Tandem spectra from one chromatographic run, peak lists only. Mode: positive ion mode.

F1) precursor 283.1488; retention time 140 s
114.070 7
123.075 4
136.135 4
156.047 5
161.057 4
162.966 5
169.163 4
178.146 4
195.029 6
195.101 5
196.115 5
219.100 6
263.191 4
265.142 8
270.095 4
274.134 5
281.135 14
283.151 100

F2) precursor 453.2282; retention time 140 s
149.065 6
167.041 5
169.050 5
215.058 5
227.092 5
255.890 7
259.120 5
269.065 5
304.139 9
325.879 5
371.682 5
375.181 6
388.132 6
409.193 6
411.496 5
435.212 21
451.210 7
453.229 100

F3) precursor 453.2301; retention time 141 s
105.032 7
152.103 7
181.051 9
184.139 8
211.067 16
271.108 7
325.183 7
385.748 9
393.211 7
410.186 7
418.052 8
435.217 18
436.189 7
436.225 7
451.212 31
451.364 7
451.712 8
453.230 100

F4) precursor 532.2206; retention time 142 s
156.070 11
203.071 10
214.110 13
240.904 10
297.115 13
323.058 10
328.079 15
329.147 11
336.053 10
337.103 15
355.071 10
381.172 10
423.077 13
473.150 46
474.142 13
511.070 10
515.177 10
532.216 100

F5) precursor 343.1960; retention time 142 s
105.032 14
140.048 2
145.052 5
163.074 100
164.077 13
165.076 3
181.050 7
181.074 3
202.106 5
203.112 3
212.986 2
223.932 3
241.085 3
243.145 10
281.088 3
297.140 3
315.071 2
343.200 10

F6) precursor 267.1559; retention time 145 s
84.082 9
125.060 7
159.007 7
179.001 9
180.070 11
181.036 8
188.175 9
192.099 7
195.032 8
204.129 9
215.015 8
223.097 8
223.171 9
232.170 7
235.098 15
243.924 7
249.110 12
267.156 100

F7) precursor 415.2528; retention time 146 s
89.058 66
123.113 15
133.084 100
134.093 6
145.049 18
149.060 8
159.062 14
177.111 43
189.051 7
202.106 31
216.121 43
221.136 7
235.190 7
239.146 11
271.147 6
327.193 7
371.221 7
415.254 89

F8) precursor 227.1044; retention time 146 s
83.047 7
95.045 7
105.031 17
123.046 7
130.992 9
136.078 8
141.046 8
143.947 8
149.056 19
150.094 7
171.071 7
174.072 8
183.067 14
203.120 8
204.947 8
209.109 10
215.055 8
227.103 100

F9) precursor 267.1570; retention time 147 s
84.078 4
133.064 4
143.869 4
156.893 3
162.058 4
163.080 5
169.083 4
173.031 4
180.081 4
191.047 4
209.082 3
209.116 5
231.135 4
237.121 4
239.147 5
249.146 7
251.140 3
267.155 100

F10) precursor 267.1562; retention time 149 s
136.074 6
159.082 6
181.082 7
186.207 7
189.060 11
201.089 9
203.074 6
205.043 9
207.100 10
208.100 6
213.106 7
220.784 8
232.050 7
245.025 10
249.115 9
249.142 6
250.115 9
267.157 100

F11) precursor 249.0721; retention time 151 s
95.082 5
121.104 5
124.037 4
129.065 6
145.018 4
157.083 5
157.100 4
161.093 4
187.078 4
209.050 8
215.024 4
217.039 6
224.938 6
225.089 7
230.141 4
235.089 8
239.142 5
249.073 100

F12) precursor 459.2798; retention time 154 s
89.057 68
90.063 8
105.032 5
117.093 5
133.084 100
175.095 7
177.111 66
178.115 12
221.041 5
221.137 10
239.084 5
265.167 13
283.169 8
349.106 5
353.213 5
371.232 7
415.251 8
459.280 70

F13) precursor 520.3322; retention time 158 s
89.057 42
133.084 56
134.081 5
143.885 6
177.107 10
233.075 6
265.169 6
283.145 6
303.089 5
343.112 5
380.704 5
381.125 6
403.195 6
441.176 5
459.309 6
503.309 85
504.312 40
520.334 100

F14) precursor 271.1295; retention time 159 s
95.079 9
113.967 7
123.083 7
154.123 6
159.050 8
163.023 7
165.027 9
166.136 8
213.049 7
225.101 6
228.112 8
249.092 11
249.121 8
250.037 6
269.090 6
269.135 8
269.166 10
271.131 100

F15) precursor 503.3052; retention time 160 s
89.058 58
90.060 5
133.084 94
134.089 12
177.113 32
221.136 13
255.089 4
265.162 8
267.161 6
283.166 5
302.122 4
305.138 5
307.104 4
353.210 10
421.218 5
430.123 6
459.292 8
503.307 100

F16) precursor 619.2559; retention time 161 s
158.085 8
173.021 8
181.046 16
241.150 9
253.161 9
254.147 9
271.138 9
307.145 22
311.141 9
337.101 16
341.071 9
349.111 13
349.960 8
365.135 15
445.031 9
464.120 8
473.199 19
619.264 100

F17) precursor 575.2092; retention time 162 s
84.080 3
123.079 4
165.985 3
203.149 4
233.072 3
244.057 4
251.114 6
261.114 11
337.104 18
338.093 3
353.099 3
365.091 4
365.135 28
366.142 6
461.040 3
572.702 4
573.155 4
575.208 100

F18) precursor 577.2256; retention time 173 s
137.058 2
167.069 3
209.156 2
217.101 1
261.111 3
263.089 1
265.137 5
266.141 2
267.154 9
337.104 9
338.104 3
365.134 13
366.132 3
426.157 2
445.192 1
446.194 2
479.171 1
577.225 100

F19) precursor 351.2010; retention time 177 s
89.057 100
133.085 71
144.075 21
166.093 29
172.078 11
178.114 17
185.033 11
188.102 20
210.027 13
221.139 15
232.076 12
232.136 12
241.197 11
263.132 11
280.697 16
284.127 11
310.084 27
349.198 14

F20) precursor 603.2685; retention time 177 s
209.049 4
227.058 15
228.063 2
245.069 37
246.073 3
263.080 32
264.083 3
267.072 3
281.090 3
415.164 100
416.166 20
417.169 3
433.178 5

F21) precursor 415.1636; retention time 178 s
149.059 4
167.073 4
171.031 5
181.056 4
189.051 7
209.047 22
225.040 4
227.060 34
228.067 8
229.061 4
245.069 49
246.070 6
261.079 4
263.079 88
264.082 13
281.091 11
413.181 5
415.164 100

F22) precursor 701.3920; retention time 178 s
227.062 5
245.066 14
263.082 13
361.039 3
365.104 3
365.141 3
415.122 3
415.163 22
416.163 7
511.148 4
511.224 5
513.144 20
513.245 3
514.148 3
514.246 4
515.229 4
517.176 4
701.393 100

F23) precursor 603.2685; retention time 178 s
167.067 4
181.050 5
227.064 13
235.088 5
245.070 43
246.070 5
263.078 51
264.088 6
281.100 8
291.128 4
337.101 6
365.137 5
395.201 6
415.163 100
416.163 25
417.170 5
433.170 6
456.189 4

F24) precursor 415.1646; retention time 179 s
105.032 12
107.046 14
107.879 15
149.077 12
165.054 32
189.043 16
192.038 12
207.066 24
215.024 10
227.063 20
235.091 10
245.068 48
246.072 19
262.998 13
263.085 66
357.087 10
357.132 16
415.161 100

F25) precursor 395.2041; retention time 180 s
75.939 8
137.096 12
143.030 7
143.067 7
159.087 6
168.135 6
203.051 6
218.069 7
223.094 8
231.090 7
239.095 7
248.137 10
272.127 9
334.113 11
349.070 9
388.196 7
393.176 7
395.205 100

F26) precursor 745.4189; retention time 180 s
217.139 1
232.073 1
250.083 1
255.103 1
294.007 1
337.104 1
417.156 1
429.148 5
430.099 1
445.195 1
501.228 1
567.600 1
611.076 1
725.427 1
736.419 1
741.490 2
742.471 2
745.419 100

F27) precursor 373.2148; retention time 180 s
83.089 14
89.058 100
133.086 47
135.115 26
136.118 12
144.076 86
149.057 25
166.090 96
175.146 11
177.110 44
183.162 11
188.100 35
193.157 13
209.155 13
210.118 26
211.167 89
215.071 10
315.123 11

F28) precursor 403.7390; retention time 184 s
89.058 100
105.035 17
133.084 79
144.074 26
166.091 47
175.096 20
177.112 50
199.123 19
210.116 22
221.138 17
233.068 23
254.147 33
261.102 18
276.149 29
293.144 26
384.233 41
395.220 50
395.734 27

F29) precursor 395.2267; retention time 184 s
89.058 100
90.065 7
102.066 8
133.084 47
134.087 8
144.077 25
148.903 7
166.090 44
177.111 34
178.118 7
188.099 16
210.113 18
221.135 7
254.139 7
337.109 9
355.207 7
393.214 10
395.229 17

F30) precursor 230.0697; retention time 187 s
105.032 52
106.035 6
117.000 2
149.059 13
150.061 13
160.989 6
163.028 6
179.001 11
180.003 2
181.037 5
197.012 24
198.011 2
207.052 5
212.099 3
215.023 23
216.026 3
225.064 6
230.070 100

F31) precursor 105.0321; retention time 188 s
77.037 14
95.048 11
105.033 100

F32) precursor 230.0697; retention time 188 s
105.032 62
106.036 6
145.015 2
149.058 13
150.062 11
160.990 5
163.027 5
179.001 10
181.039 5
197.012 24
198.015 2
207.052 5
215.022 27
216.025 2
225.063 6
230.070 100

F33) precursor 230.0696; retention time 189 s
95.047 3
100.990 2
105.032 52
106.035 10
145.016 4
149.059 13
150.062 15
151.061 2
160.992 4
163.025 6
179.001 13
181.038 8
197.012 16
198.017 2
207.052 6
215.022 25
225.065 6
230.070 100

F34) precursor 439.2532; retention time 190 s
89.058 17
133.085 15
134.089 2
144.078 5
155.098 6
166.090 10
177.111 16
188.103 7
199.128 2
210.116 7
221.136 8
232.128 4
233.078 100
334.092 3
428.264 2
439.250 4

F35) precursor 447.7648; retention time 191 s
89.058 33
133.085 15
166.090 13
177.115 32
188.103 25
210.116 13
219.123 18
232.131 23
233.083 100
234.082 50
235.084 47
239.128 27
254.142 34
256.062 12
262.123 12
398.187 15
405.979 12
439.266 18

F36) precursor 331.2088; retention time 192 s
87.043 2
96.086 2
105.031 6
139.073 2
149.058 72
150.063 12
187.065 2
215.022 3
218.125 3
230.073 4
237.086 3
239.068 3
267.086 3
317.135 2
329.138 2
329.188 4
329.282 2
331.208 100

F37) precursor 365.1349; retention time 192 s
81.028 2
98.983 2
105.034 2
106.030 2
149.058 3
159.089 2
171.097 2
174.076 2
189.032 2
197.017 2
233.133 2
241.107 2
267.161 2
285.064 2
299.132 2
307.159 2
337.195 2
365.136 100

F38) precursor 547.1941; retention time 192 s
233.078 14
234.084 2
337.104 100
338.108 19

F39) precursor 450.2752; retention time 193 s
80.054 20
89.058 85
102.066 29
131.066 9
133.085 100
134.090 11
146.092 14
155.098 28
177.112 72
199.125 18
215.024 8
221.139 21
233.076 12
243.152 7
283.176 9
309.175 10
327.185 8
448.237 8

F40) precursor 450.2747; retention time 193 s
80.053 14
89.058 80
102.062 6
124.078 20
133.084 100
134.089 10
146.093 12
149.060 6
155.097 23
163.076 5
177.113 55
199.125 26
221.139 22
233.080 9
243.154 16
265.171 5
277.090 7
397.232 7

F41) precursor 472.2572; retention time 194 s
89.057 17
133.087 10
144.077 15
149.060 5
166.089 8
188.102 7
210.116 7
232.129 5
233.076 12
261.109 25
262.119 6
265.143 7
461.268 8
461.766 5
469.257 12
469.751 11
470.253 6
472.257 100

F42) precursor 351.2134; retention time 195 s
81.071 4
143.105 4
149.106 5
151.028 4
160.073 4
174.131 6
202.101 5
224.117 5
226.110 4
230.068 5
237.078 4
238.104 4
257.086 5
280.181 6
285.063 9
329.839 4
349.201 10
351.215 100

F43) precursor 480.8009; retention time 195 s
87.042 13
89.058 100
131.070 13
133.083 86
144.076 24
177.111 59
188.100 18
199.126 8
210.116 13
221.119 10
221.140 14
243.161 9
254.062 11
265.163 15
276.153 8
309.195 12
472.297 16
479.243 29

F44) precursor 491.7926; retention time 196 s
87.044 17
89.057 41
133.084 100
155.099 21
166.090 42
173.081 18
177.110 42
232.126 29
267.153 17
276.150 16
281.175 18
335.156 14
416.136 15
439.751 17
483.273 41
483.791 27
489.105 16
490.292 21

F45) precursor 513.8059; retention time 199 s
89.056 65
109.101 27
127.038 21
133.083 45
139.074 19
166.085 32
174.073 20
175.120 20
186.115 19
188.105 45
193.157 19
211.171 100
213.166 22
232.127 24
233.072 23
254.141 30
315.160 21
505.290 39

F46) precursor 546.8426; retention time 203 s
87.041 2
89.058 13
133.084 13
144.074 3
166.089 2
177.112 14
188.103 3
210.117 7
221.137 12
233.077 12
234.081 2
254.142 5
265.159 3
276.153 4
277.091 3
337.103 100
338.108 18
545.280 4

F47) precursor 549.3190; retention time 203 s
89.058 18
102.065 5
117.089 4
133.085 22
134.089 4
144.077 4
166.090 7
177.110 12
188.105 8
210.114 5
221.138 9
232.128 5
233.078 20
243.150 7
265.165 5
337.104 100
338.106 16
549.317 6

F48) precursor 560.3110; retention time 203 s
89.057 5
123.082 5
133.087 23
149.058 6
166.088 9
177.111 6
232.127 12
254.146 9
298.176 5
337.104 8
351.114 5
549.319 9
549.818 9
550.321 6
557.297 10
557.830 16
558.349 5
560.309 100

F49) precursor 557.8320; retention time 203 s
89.060 76
89.943 28
133.082 100
166.090 39
177.110 33
179.128 26
199.123 36
221.136 31
232.131 26
277.089 39
337.117 36
546.838 51
547.348 65
549.318 64
549.825 80
555.208 31
555.354 33
557.836 69

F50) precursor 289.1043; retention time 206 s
120.033 5
137.098 4
150.982 4
152.041 3
158.093 3
183.107 3
187.061 3
193.075 3
211.159 3
219.137 3
228.149 3
228.170 3
231.060 11
252.118 3
256.965 3
267.188 3
269.088 4
289.105 100

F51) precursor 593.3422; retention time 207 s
89.059 100
133.084 99
144.077 28
166.089 46
177.111 60
188.104 55
203.066 24
210.116 27
221.138 33
232.126 33
243.151 35
283.168 32
307.170 42
337.105 29
343.166 26
345.180 63
468.249 67
591.316 34

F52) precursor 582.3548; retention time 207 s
87.040 13
89.058 44
90.064 12
102.067 10
133.084 100
155.100 9
166.089 9
177.111 44
199.125 32
221.135 14
237.062 11
243.159 9
267.155 13
287.682 8
365.132 10
441.216 10
579.285 8
579.813 9

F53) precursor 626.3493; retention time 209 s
89.058 17
133.086 8
166.090 7
177.109 8
227.145 4
232.132 5
284.141 5
379.005 4
468.249 6
593.326 6
615.357 16
615.863 18
616.358 5
623.033 5
623.333 8
623.878 35
624.364 21
626.352 100

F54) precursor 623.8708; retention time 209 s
89.058 41
90.062 11
133.085 24
144.077 21
166.092 15
177.120 16
254.133 18
285.158 11
469.250 13
540.003 12
612.878 17
615.363 20
615.864 18
616.359 16
621.381 20
621.892 16
622.028 63
623.868 100

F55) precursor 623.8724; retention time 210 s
89.058 30
133.085 39
134.081 13
166.087 14
177.111 37
221.140 28
337.104 14
399.116 12
468.250 28
469.249 25
481.275 14
615.350 26
615.393 14
615.867 19
621.296 19
621.885 15
622.029 100
623.870 49

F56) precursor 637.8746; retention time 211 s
89.058 42
133.085 100
177.112 33
199.127 16
221.138 26
239.151 19
254.144 30
265.166 18
276.159 14
323.187 20
325.117 15
337.117 17
618.384 14
634.228 14
634.310 13
634.899 29
635.385 18
637.870 17

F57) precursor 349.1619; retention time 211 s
105.042 6
124.039 6
152.997 6
201.129 7
211.090 6
213.132 7
232.127 9
266.992 6
278.172 6
285.061 6
289.051 6
295.137 7
303.981 8
304.145 6
326.156 7
330.134 6
347.187 8
349.163 100

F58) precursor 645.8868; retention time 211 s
89.059 36
133.085 21
149.065 22
177.112 25
188.108 13
201.123 12
221.138 21
315.131 22
337.107 100
359.181 14
365.141 16
369.069 13
464.016 21
634.885 15
637.370 19
637.861 16
643.396 12
645.881 38

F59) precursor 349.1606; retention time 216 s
105.032 4
119.086 2
124.992 3
133.068 3
149.049 3
167.069 3
220.128 3
233.081 3
263.094 4
276.054 3
276.880 3
313.086 3
315.185 3
346.316 4
347.109 5
347.146 4
347.183 7
349.163 100

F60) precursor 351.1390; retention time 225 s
121.027 33
144.096 30
166.059 37
197.040 31
221.021 46
233.040 33
247.036 39
247.094 30
254.258 37
306.170 34
312.030 40
315.029 39
316.196 45
327.064 33
328.151 30
349.155 57
349.191 100
349.267 36

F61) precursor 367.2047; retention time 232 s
85.096 2
107.085 2
114.067 3
139.043 2
184.070 2
243.100 3
245.038 3
295.230 3
303.786 3
305.143 2
319.155 2
348.213 2
349.204 3
364.979 2
365.046 2
365.136 100
365.192 4
367.210 19

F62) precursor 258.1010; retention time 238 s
105.034 16
106.032 4
117.090 9
160.990 10
163.076 20
164.077 19
177.068 4
179.001 23
191.059 7
197.011 26
197.082 35
206.089 13
209.064 6
215.022 45
238.083 3
239.124 5
240.129 8
258.101 100

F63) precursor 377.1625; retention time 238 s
105.033 3
160.990 3
179.000 6
191.058 2
197.011 10
197.083 5
206.087 2
215.022 10
258.101 100
259.103 4
260.095 2
295.084 7
313.096 5

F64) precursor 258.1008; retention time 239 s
105.031 23
106.036 5
117.091 8
149.011 4
160.990 12
163.072 21
164.077 21
179.001 28
191.057 6
197.012 45
197.083 19
198.015 4
206.088 13
209.067 11
215.022 56
216.029 6
240.130 6
258.101 100

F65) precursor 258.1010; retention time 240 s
105.032 37
106.039 4
117.090 10
160.989 12
163.073 32
164.076 21
177.939 3
179.000 14
189.041 7
191.056 7
197.011 41
197.084 21
198.017 6
206.086 35
209.066 7
215.023 63
239.122 5
258.100 100

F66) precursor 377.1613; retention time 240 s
105.031 5
149.057 5
154.075 3
179.002 7
190.966 2
197.011 11
197.081 6
212.947 2
215.018 3
258.100 100
259.103 6
260.101 5
295.082 4
313.102 5
358.208 2
368.168 2

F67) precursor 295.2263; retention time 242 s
79.054 13
83.085 23
93.067 27
95.084 19
97.101 13
99.080 31
107.085 31
109.099 14
125.093 17
133.100 19
147.114 14
151.111 35
152.112 22
179.138 23
189.110 14
277.216 100
278.221 29
295.228 92

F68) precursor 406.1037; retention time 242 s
78.032 7
106.027 50
107.030 2
124.038 74
125.042 5
125.095 2
217.140 2
229.061 3
245.140 2
387.236 9
388.242 2
406.104 100

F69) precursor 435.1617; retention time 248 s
83.084 2
91.052 2
129.074 1
175.109 6
235.132 4
236.135 3
241.050 1
245.139 2
317.141 2
348.176 2
377.155 10
378.151 2
381.277 1
399.279 1
399.324 1
433.257 2
433.290 2
435.162 100

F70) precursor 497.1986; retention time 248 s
117.069 7
149.091 3
154.163 4
195.140 4
235.134 4
259.050 13
259.094 100
260.101 9
261.070 6
261.109 55
262.109 10
297.748 4
317.136 8
326.184 3
377.159 4
437.175 5
438.187 7
497.200 52

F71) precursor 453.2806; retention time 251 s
80.048 9
125.094 9
149.061 13
164.113 9
199.118 8
227.129 12
283.202 10
326.073 8
349.119 10
351.173 12
351.218 12
393.268 9
416.233 13
419.243 12
451.056 13
451.192 9
451.257 15
453.278 100

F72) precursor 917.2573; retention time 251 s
152.077 9
195.096 9
247.931 34
250.911 9
299.932 12
319.940 11
321.925 11
339.936 12
341.937 10
411.943 11
453.950 15
454.939 10
565.969 25
566.961 10
655.966 11
677.980 96
789.995 100
790.988 13

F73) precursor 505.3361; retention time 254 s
123.021 6
175.134 7
197.050 6
200.916 8
215.026 7
224.976 8
231.134 6
261.111 9
301.109 7
305.161 6
309.078 7
326.245 10
439.165 9
449.290 8
503.194 7
503.251 7
503.317 7
505.336 100

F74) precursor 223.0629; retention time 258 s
85.065 22
109.098 24
165.073 16
169.034 17
176.156 19
190.999 15
197.012 15
207.033 36
209.009 29
210.013 20
214.984 20
223.061 100

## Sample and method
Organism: Homo sapiens
MS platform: maXis
Material: feces
Data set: Danone fermentation study
MassIVE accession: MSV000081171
